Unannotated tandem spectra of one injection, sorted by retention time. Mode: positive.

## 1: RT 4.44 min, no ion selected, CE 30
LARGE (over 25%): 89.060; 133.086 | SMALL (up to 25%): 55.055; 57.070; 59.050; 67.055; 69.070; 71.086; 73.065; 81.071; 83.086; 85.102; 87.045; 91.055; 93.070; 100.113; 105.071; 106.066; 117.091; 131.071; 131.086; 177.113

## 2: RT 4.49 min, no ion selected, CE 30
LARGE (over 25%): 89.060; 133.086 | SMALL (up to 25%): 55.055; 57.070; 67.055; 69.070; 71.086; 73.065; 81.071; 83.086; 85.102; 87.045; 90.064; 91.055; 93.071; 95.086; 100.113; 105.071; 106.066; 117.091; 131.086; 177.114

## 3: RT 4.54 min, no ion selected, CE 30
LARGE (over 25%): 89.060; 133.087 | SMALL (up to 25%): 55.055; 57.070; 59.050; 67.055; 69.070; 71.086; 73.065; 81.071; 83.086; 85.102; 87.045; 91.055; 93.070; 95.086; 100.112; 105.071; 106.066; 117.091; 131.086; 177.112

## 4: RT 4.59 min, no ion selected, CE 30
LARGE (over 25%): 89.061; 133.086 | SMALL (up to 25%): 55.055; 57.070; 59.050; 69.070; 71.086; 73.065; 79.055; 81.070; 83.086; 85.101; 87.045; 91.055; 93.070; 95.086; 100.113; 105.071; 106.066; 117.091; 131.086; 177.112

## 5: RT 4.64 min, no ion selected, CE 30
LARGE (over 25%): 89.061; 133.087 | SMALL (up to 25%): 55.055; 57.070; 59.050; 67.055; 69.070; 71.086; 73.065; 79.055; 81.071; 83.086; 85.102; 87.045; 91.055; 93.070; 95.086; 100.113; 105.071; 106.066; 117.091; 177.112

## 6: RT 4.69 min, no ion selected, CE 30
LARGE (over 25%): 89.060; 133.087 | SMALL (up to 25%): 55.055; 57.070; 59.050; 67.055; 69.070; 71.086; 73.065; 81.071; 83.086; 85.101; 87.045; 91.055; 93.070; 95.087; 100.113; 105.071; 106.066; 117.091; 131.086; 177.113

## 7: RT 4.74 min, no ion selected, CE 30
LARGE (over 25%): 89.060; 133.087 | SMALL (up to 25%): 55.055; 57.070; 59.050; 67.055; 69.070; 71.086; 73.065; 81.070; 83.086; 85.102; 87.045; 91.055; 93.071; 95.086; 100.113; 105.071; 106.066; 117.091; 131.086; 177.113

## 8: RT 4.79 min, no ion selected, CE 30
LARGE (over 25%): 89.060; 133.087 | SMALL (up to 25%): 55.055; 57.070; 67.055; 69.070; 71.086; 73.065; 81.070; 83.086; 85.102; 87.045; 91.054; 93.071; 95.086; 100.113; 105.071; 106.066; 117.091; 131.071; 131.086; 177.112

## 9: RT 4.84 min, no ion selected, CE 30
LARGE (over 25%): 87.045; 89.060; 133.087 | SMALL (up to 25%): 55.055; 57.070; 59.050; 67.055; 69.070; 71.086; 73.065; 81.070; 83.086; 85.101; 91.055; 93.071; 95.086; 100.113; 105.071; 106.066; 117.091; 131.086; 177.112

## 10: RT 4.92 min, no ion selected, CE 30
LARGE (over 25%): 89.060; 105.071; 133.087 | SMALL (up to 25%): 57.070; 59.050; 67.055; 69.070; 71.086; 73.065; 79.055; 81.070; 83.086; 85.102; 87.045; 91.055; 93.070; 95.086; 100.113; 106.066; 117.091; 131.086; 177.113

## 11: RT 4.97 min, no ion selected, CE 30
LARGE (over 25%): 87.045; 89.060; 105.071; 133.087 | SMALL (up to 25%): 55.055; 57.070; 59.050; 67.055; 69.070; 71.086; 73.065; 81.070; 83.086; 85.102; 91.055; 93.071; 95.086; 100.113; 106.066; 117.091; 131.071; 177.112

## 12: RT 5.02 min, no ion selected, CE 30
LARGE (over 25%): 89.060; 105.071; 133.086 | SMALL (up to 25%): 55.055; 57.070; 59.050; 67.055; 69.070; 71.086; 73.065; 79.055; 81.070; 83.086; 85.102; 87.045; 91.055; 93.071; 95.086; 100.113; 106.066; 117.091; 177.113

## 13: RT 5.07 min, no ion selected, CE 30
LARGE (over 25%): 87.045; 89.061; 105.071; 133.087 | SMALL (up to 25%): 55.055; 57.070; 59.050; 67.055; 69.070; 71.086; 73.065; 79.055; 81.071; 83.086; 85.101; 91.055; 95.086; 100.113; 106.066; 117.091; 131.086; 177.112

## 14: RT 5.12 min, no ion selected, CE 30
LARGE (over 25%): 89.060; 105.071; 133.087 | SMALL (up to 25%): 55.055; 57.070; 59.050; 67.055; 69.070; 71.086; 73.065; 79.055; 81.070; 83.086; 85.101; 87.045; 91.055; 93.070; 95.086; 100.113; 106.066; 117.092; 131.086

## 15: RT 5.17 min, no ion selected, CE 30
LARGE (over 25%): 89.060; 105.071; 133.086 | SMALL (up to 25%): 55.055; 57.070; 59.050; 67.055; 69.070; 71.086; 73.065; 79.055; 81.070; 83.086; 85.101; 87.045; 91.055; 93.070; 95.086; 100.113; 106.066; 117.091; 177.113

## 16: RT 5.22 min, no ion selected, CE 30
LARGE (over 25%): 87.045; 89.060; 105.071; 133.086 | SMALL (up to 25%): 55.055; 57.070; 59.050; 67.055; 69.070; 71.086; 73.065; 79.055; 81.071; 83.086; 85.102; 91.055; 93.071; 95.086; 100.113; 106.066; 117.091; 131.086

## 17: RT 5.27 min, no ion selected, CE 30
LARGE (over 25%): 89.060; 105.071; 133.087 | SMALL (up to 25%): 55.055; 57.070; 59.050; 67.055; 69.070; 71.086; 73.065; 81.070; 83.086; 85.102; 87.045; 91.055; 93.071; 95.086; 100.113; 106.066; 117.091; 131.086; 177.114

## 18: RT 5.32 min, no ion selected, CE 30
LARGE (over 25%): 89.060; 105.071; 133.087 | SMALL (up to 25%): 55.055; 57.070; 59.050; 67.055; 69.070; 71.086; 73.065; 81.070; 83.086; 85.102; 87.045; 91.055; 93.070; 95.086; 100.113; 106.066; 117.091; 131.071; 177.113

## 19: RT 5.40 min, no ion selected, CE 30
LARGE (over 25%): 89.060; 105.071; 133.087 | SMALL (up to 25%): 55.055; 57.070; 59.050; 67.055; 71.086; 73.065; 79.055; 81.070; 83.086; 85.102; 87.045; 91.055; 93.071; 95.086; 100.113; 106.066; 117.091; 131.086; 177.112

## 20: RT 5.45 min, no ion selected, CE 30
LARGE (over 25%): 87.045; 89.060; 105.071; 133.087 | SMALL (up to 25%): 55.055; 57.070; 59.050; 67.055; 69.070; 71.086; 73.065; 81.071; 83.086; 85.102; 90.064; 91.055; 93.070; 95.086; 100.113; 106.066; 117.091; 131.086

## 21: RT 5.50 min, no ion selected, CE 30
LARGE (over 25%): 87.045; 89.060; 105.071; 133.087 | SMALL (up to 25%): 55.055; 57.070; 59.050; 67.055; 69.070; 71.086; 73.065; 81.070; 83.086; 85.102; 91.055; 93.071; 95.086; 100.113; 106.066; 117.091; 131.086; 177.114

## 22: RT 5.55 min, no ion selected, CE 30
LARGE (over 25%): 89.060; 105.070; 133.086 | SMALL (up to 25%): 55.055; 57.070; 59.050; 67.055; 71.086; 73.065; 79.055; 81.071; 83.086; 85.102; 87.045; 91.054; 93.071; 95.086; 100.112; 106.066; 117.092; 131.086; 177.112

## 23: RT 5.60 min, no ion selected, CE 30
LARGE (over 25%): 87.045; 89.060; 105.071; 133.087 | SMALL (up to 25%): 57.070; 59.050; 67.055; 69.070; 71.086; 73.065; 79.055; 81.070; 83.086; 85.102; 91.055; 93.071; 95.086; 100.113; 106.066; 117.091; 131.086; 177.114

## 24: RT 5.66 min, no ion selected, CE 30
LARGE (over 25%): 87.045; 89.060; 105.071; 133.087 | SMALL (up to 25%): 55.055; 57.070; 67.055; 69.070; 71.086; 73.065; 79.055; 81.070; 83.086; 85.102; 91.055; 93.070; 95.086; 100.113; 106.066; 117.091; 131.086; 177.113

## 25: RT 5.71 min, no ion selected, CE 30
LARGE (over 25%): 89.060; 105.071; 133.087 | SMALL (up to 25%): 55.055; 57.070; 59.050; 67.055; 69.070; 71.086; 73.065; 79.055; 81.070; 83.086; 85.101; 87.045; 91.055; 95.086; 100.113; 106.066; 117.091; 131.086; 177.114

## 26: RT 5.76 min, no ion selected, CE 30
LARGE (over 25%): 87.045; 89.060; 105.070; 133.087 | SMALL (up to 25%): 55.055; 57.070; 59.050; 67.055; 69.070; 71.086; 73.065; 81.071; 83.086; 85.102; 91.055; 93.071; 95.086; 100.113; 106.066; 117.091; 131.086; 177.112

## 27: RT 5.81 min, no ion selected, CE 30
LARGE (over 25%): 87.045; 89.060; 105.071; 133.087 | SMALL (up to 25%): 55.055; 57.070; 59.050; 67.055; 69.070; 71.086; 73.065; 81.071; 83.086; 85.101; 91.055; 93.070; 95.086; 100.113; 106.066; 117.091; 131.086; 177.114

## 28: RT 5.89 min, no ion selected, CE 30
LARGE (over 25%): 87.045; 89.060; 105.071; 133.087 | SMALL (up to 25%): 55.055; 57.070; 59.050; 67.055; 69.070; 71.086; 73.065; 81.071; 83.086; 85.102; 91.055; 93.070; 95.087; 100.113; 106.066; 117.091; 131.086; 177.114

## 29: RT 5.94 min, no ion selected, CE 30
LARGE (over 25%): 89.060; 105.071; 133.087 | SMALL (up to 25%): 55.055; 57.070; 59.050; 67.055; 69.070; 71.086; 73.065; 79.055; 81.071; 83.086; 85.101; 87.045; 91.055; 93.071; 95.086; 100.113; 106.066; 117.091; 131.086

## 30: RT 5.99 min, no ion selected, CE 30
LARGE (over 25%): 87.045; 89.060; 105.071; 133.087 | SMALL (up to 25%): 55.055; 57.070; 59.050; 67.055; 69.070; 71.086; 73.065; 81.070; 83.086; 85.102; 91.055; 93.070; 95.086; 100.113; 106.066; 117.091; 131.086; 177.113

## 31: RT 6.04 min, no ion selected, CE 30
LARGE (over 25%): 87.045; 89.060; 105.071; 133.087 | SMALL (up to 25%): 55.055; 57.070; 59.050; 67.055; 69.070; 71.086; 73.065; 79.055; 81.070; 83.086; 85.102; 91.055; 93.070; 95.086; 100.113; 106.065; 117.091; 131.086

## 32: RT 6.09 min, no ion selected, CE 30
LARGE (over 25%): 87.045; 89.060; 105.071; 133.087 | SMALL (up to 25%): 55.055; 57.070; 59.050; 67.055; 69.070; 71.086; 73.065; 81.070; 83.086; 85.102; 91.055; 93.070; 95.086; 100.113; 106.066; 117.091; 131.086; 177.113

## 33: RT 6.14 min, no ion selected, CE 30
LARGE (over 25%): 89.060; 105.071; 133.086 | SMALL (up to 25%): 55.055; 57.070; 59.050; 67.055; 69.070; 71.086; 73.065; 81.071; 83.086; 85.102; 87.045; 91.055; 93.070; 95.086; 100.113; 106.066; 117.091; 131.086; 177.112

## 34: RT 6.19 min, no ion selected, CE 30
LARGE (over 25%): 87.045; 89.060; 105.071; 133.087 | SMALL (up to 25%): 55.055; 57.070; 59.050; 67.055; 69.070; 71.086; 73.065; 81.070; 83.086; 85.101; 91.055; 93.070; 95.086; 100.113; 106.066; 117.091; 131.086; 177.113

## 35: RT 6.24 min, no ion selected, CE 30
LARGE (over 25%): 87.045; 89.061; 105.071; 133.087 | SMALL (up to 25%): 55.054; 57.070; 59.050; 67.055; 69.070; 71.086; 73.065; 81.070; 83.086; 85.102; 91.055; 93.070; 95.086; 100.113; 106.066; 117.091; 131.086; 177.114

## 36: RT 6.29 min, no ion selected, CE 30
LARGE (over 25%): 89.060; 105.071; 133.086 | SMALL (up to 25%): 55.055; 57.070; 59.050; 67.055; 69.070; 71.086; 73.065; 81.070; 83.086; 85.102; 87.045; 91.055; 93.070; 95.086; 100.113; 106.066; 117.091; 131.086; 177.112

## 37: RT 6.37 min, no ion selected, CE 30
LARGE (over 25%): 87.045; 89.060; 105.071; 133.087 | SMALL (up to 25%): 55.055; 57.070; 59.050; 67.055; 69.070; 71.086; 73.065; 81.070; 83.086; 85.102; 91.055; 93.071; 95.086; 100.113; 106.066; 117.091; 131.086; 177.113

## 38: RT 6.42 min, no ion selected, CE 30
LARGE (over 25%): 87.044; 89.060; 105.071; 133.086 | SMALL (up to 25%): 55.055; 57.070; 59.050; 67.055; 69.070; 71.086; 73.065; 81.071; 83.086; 85.102; 91.055; 93.070; 95.086; 100.113; 106.066; 117.091; 131.086; 177.113

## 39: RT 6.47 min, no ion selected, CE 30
LARGE (over 25%): 89.061; 105.071; 133.086 | SMALL (up to 25%): 55.055; 57.070; 59.050; 67.055; 69.070; 71.086; 73.065; 81.070; 83.086; 85.102; 87.045; 91.055; 93.070; 95.086; 100.113; 106.066; 117.091; 131.071; 131.086

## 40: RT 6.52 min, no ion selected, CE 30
LARGE (over 25%): 87.044; 89.060; 105.071; 133.086 | SMALL (up to 25%): 55.054; 57.070; 59.050; 67.055; 69.070; 71.086; 73.065; 79.055; 81.070; 83.086; 85.101; 91.055; 93.071; 95.087; 100.113; 106.066; 117.091; 131.086

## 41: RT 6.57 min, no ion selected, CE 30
LARGE (over 25%): 89.060; 105.071; 133.087 | SMALL (up to 25%): 55.055; 57.070; 59.050; 67.055; 71.086; 73.065; 79.055; 81.070; 83.086; 85.102; 87.045; 91.055; 93.071; 95.086; 100.113; 106.066; 117.092; 131.086; 177.113

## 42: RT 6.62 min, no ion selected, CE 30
LARGE (over 25%): 87.045; 89.060; 105.071; 133.087 | SMALL (up to 25%): 55.055; 57.070; 59.050; 67.055; 69.070; 71.086; 73.065; 81.070; 83.086; 85.102; 91.055; 93.071; 95.086; 100.113; 106.066; 117.091; 131.086; 177.113

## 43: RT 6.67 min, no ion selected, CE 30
LARGE (over 25%): 87.045; 89.060; 105.071; 133.086 | SMALL (up to 25%): 55.055; 57.070; 59.050; 67.055; 69.070; 71.086; 73.065; 79.055; 81.071; 83.086; 85.102; 91.055; 93.071; 95.086; 100.113; 106.066; 117.091; 131.086

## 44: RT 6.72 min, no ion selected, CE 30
LARGE (over 25%): 89.060; 105.071; 133.087 | SMALL (up to 25%): 55.055; 57.070; 59.050; 67.055; 69.070; 71.086; 73.065; 79.055; 81.070; 83.086; 85.101; 87.045; 91.055; 93.071; 95.086; 100.113; 106.066; 117.091; 131.086

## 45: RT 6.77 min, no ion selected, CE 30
LARGE (over 25%): 87.045; 89.060; 105.071; 133.087 | SMALL (up to 25%): 55.055; 57.070; 59.050; 67.055; 69.070; 71.086; 73.065; 79.055; 81.070; 83.086; 85.102; 91.055; 93.070; 95.086; 100.113; 106.066; 117.091; 131.086

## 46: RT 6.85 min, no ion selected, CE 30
LARGE (over 25%): 89.060; 105.071; 133.087 | SMALL (up to 25%): 55.055; 57.070; 59.050; 67.055; 69.070; 71.086; 73.065; 81.070; 83.086; 85.102; 87.045; 91.055; 93.070; 95.086; 100.113; 106.066; 117.091; 131.086; 177.113

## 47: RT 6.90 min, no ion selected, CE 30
LARGE (over 25%): 89.060; 105.071; 133.087 | SMALL (up to 25%): 55.054; 57.070; 59.050; 67.055; 69.070; 71.086; 73.065; 79.054; 81.070; 83.086; 85.101; 87.044; 91.055; 93.070; 95.086; 100.113; 106.066; 117.091; 131.086

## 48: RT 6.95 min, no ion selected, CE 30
LARGE (over 25%): 89.060; 105.071; 133.087 | SMALL (up to 25%): 55.055; 57.070; 59.050; 67.055; 69.070; 71.086; 73.065; 79.055; 81.070; 83.086; 85.102; 87.045; 91.055; 93.070; 95.086; 100.113; 106.066; 117.092; 131.086

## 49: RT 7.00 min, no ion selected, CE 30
LARGE (over 25%): 89.060; 105.071; 133.087 | SMALL (up to 25%): 55.055; 57.070; 59.050; 67.055; 69.070; 71.086; 73.065; 79.055; 81.070; 83.086; 85.101; 87.045; 91.055; 93.071; 95.086; 100.113; 106.066; 117.091; 131.086

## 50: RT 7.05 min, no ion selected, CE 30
LARGE (over 25%): 87.045; 89.060; 105.071; 133.086 | SMALL (up to 25%): 55.055; 57.070; 59.050; 67.055; 69.070; 71.086; 73.065; 81.071; 83.086; 85.101; 91.055; 93.070; 95.087; 100.113; 106.066; 117.091; 131.086; 177.114

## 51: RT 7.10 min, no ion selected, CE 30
LARGE (over 25%): 89.060; 105.071; 133.086 | SMALL (up to 25%): 55.055; 57.070; 59.050; 67.055; 69.070; 71.086; 73.065; 81.070; 83.086; 85.101; 87.045; 91.055; 93.070; 95.086; 100.113; 106.066; 117.091; 131.086; 177.113

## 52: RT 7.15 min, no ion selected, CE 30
LARGE (over 25%): 89.061; 105.071; 133.087 | SMALL (up to 25%): 55.055; 57.070; 59.050; 67.055; 69.070; 71.086; 73.065; 81.070; 83.086; 85.102; 87.045; 91.055; 93.070; 95.086; 100.112; 106.066; 117.091; 131.086; 177.113

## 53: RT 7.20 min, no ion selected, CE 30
LARGE (over 25%): 89.061; 105.071; 133.087 | SMALL (up to 25%): 55.055; 57.070; 59.050; 67.055; 69.070; 71.086; 73.065; 81.070; 83.086; 85.101; 87.045; 91.055; 93.071; 95.086; 100.113; 106.066; 117.091; 131.086; 177.113

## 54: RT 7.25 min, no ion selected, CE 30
LARGE (over 25%): 87.045; 89.060; 105.071; 133.087 | SMALL (up to 25%): 55.055; 57.070; 59.050; 67.055; 69.070; 71.086; 73.065; 79.055; 81.070; 83.086; 85.101; 91.055; 93.071; 95.086; 100.113; 106.066; 117.091; 131.086

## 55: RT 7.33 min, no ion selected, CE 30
LARGE (over 25%): 89.060; 105.071; 133.087 | SMALL (up to 25%): 55.055; 57.070; 59.050; 67.055; 69.070; 71.086; 73.065; 81.070; 83.086; 85.102; 87.045; 91.055; 93.070; 95.086; 100.113; 106.066; 117.091; 131.086; 177.113

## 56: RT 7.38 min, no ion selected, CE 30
LARGE (over 25%): 89.060; 105.071; 133.087 | SMALL (up to 25%): 55.055; 57.070; 59.050; 67.055; 69.070; 71.086; 73.065; 81.070; 83.086; 85.102; 87.045; 91.055; 93.071; 95.086; 100.113; 106.066; 117.091; 131.086; 177.112

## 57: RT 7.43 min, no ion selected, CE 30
LARGE (over 25%): 87.045; 89.060; 105.071; 133.086 | SMALL (up to 25%): 55.055; 57.070; 59.050; 67.055; 69.070; 71.086; 73.065; 81.071; 83.086; 85.102; 91.055; 93.070; 95.086; 100.113; 106.066; 117.091; 131.071; 177.113

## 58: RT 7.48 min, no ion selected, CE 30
LARGE (over 25%): 87.045; 89.060; 105.071; 133.087 | SMALL (up to 25%): 55.055; 57.070; 59.050; 67.055; 69.070; 71.086; 73.065; 79.055; 81.070; 83.086; 85.101; 91.055; 93.070; 95.086; 100.113; 106.066; 117.091; 131.086

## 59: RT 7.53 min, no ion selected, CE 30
LARGE (over 25%): 87.045; 89.060; 105.071; 133.087 | SMALL (up to 25%): 55.055; 57.070; 59.050; 67.055; 69.070; 71.086; 73.065; 81.070; 83.086; 85.101; 91.055; 93.070; 95.086; 100.112; 106.065; 117.091; 131.086; 177.113

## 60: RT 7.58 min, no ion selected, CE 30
LARGE (over 25%): 87.044; 89.060; 105.071; 133.086 | SMALL (up to 25%): 55.055; 57.070; 67.055; 69.070; 71.086; 73.065; 79.055; 81.070; 83.086; 85.101; 91.055; 93.071; 95.086; 100.113; 106.066; 117.091; 131.086; 177.114

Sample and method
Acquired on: Waters SYNAPT G2-S
